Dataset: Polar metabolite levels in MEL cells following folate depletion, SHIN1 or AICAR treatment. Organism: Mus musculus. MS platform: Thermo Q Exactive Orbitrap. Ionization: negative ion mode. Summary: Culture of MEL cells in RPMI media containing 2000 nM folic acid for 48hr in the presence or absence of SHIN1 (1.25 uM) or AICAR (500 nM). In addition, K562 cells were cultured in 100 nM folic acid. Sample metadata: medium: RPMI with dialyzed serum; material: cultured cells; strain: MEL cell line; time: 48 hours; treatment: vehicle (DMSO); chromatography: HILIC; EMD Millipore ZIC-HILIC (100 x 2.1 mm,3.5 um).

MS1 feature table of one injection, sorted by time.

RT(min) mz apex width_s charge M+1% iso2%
3.10 236.004 1.5e5 14 - - -
3.10 437.074 1.5e5 10 - - -
3.10 200.056 1.5e5 86 - - -
3.10 259.009 1.4e5 14 - - -
3.10 860.124 1.2e5 7 - - -
3.10 181.025 1.0e5 24 - - -
3.10 154.947 7.4e4 20 - - -
3.10 387.037 6.9e4 9 - - -
3.10 390.085 6.3e4 13 - - -
3.10 139.087 6.1e4 9 - - -
3.10 158.993 6.0e4 9 - - -
3.12 397.062 3.0e5 11 - - -
3.12 153.000 2.5e5 16 - - -
3.12 375.057 1.0e5 23 - - -
3.12 476.085 7.7e4 9 - - -
3.12 168.041 6.8e4 10 - - -
3.12 155.035 6.8e4 13 - - -
3.12 308.041 6.5e4 21 - - -
3.15 197.993 5.4e5 14 - - -
3.15 142.051 2.5e5 23 - - -
3.15 443.094 2.2e5 26 - - -
3.15 497.084 9.4e4 13 - - -
3.15 435.094 9.1e4 19 - - -
3.15 288.044 8.6e4 33 - - -
3.15 580.120 8.0e4 11 - - -
3.15 243.098 6.0e4 10 - - -
3.17 161.045 3.6e5 20 - - -
3.17 473.074 2.1e5 13 - - -
3.17 167.002 1.4e5 14 - - -
3.17 404.100 1.3e5 11 - - -
3.17 433.079 1.2e5 10 - - -
3.17 123.902 1.2e5 14 - - -
3.17 435.058 1.1e5 20 - - -
3.17 248.041 1.0e5 20 - - -
3.17 255.014 6.2e4 19 - - -
3.19 377.053 7.8e5 14 1 10 -
3.19 376.057 1.8e5 13 - - -
3.19 116.051 1.0e5 14 - - -
3.19 577.104 1.0e5 19 - - -
3.19 292.067 9.8e4 47 - - -
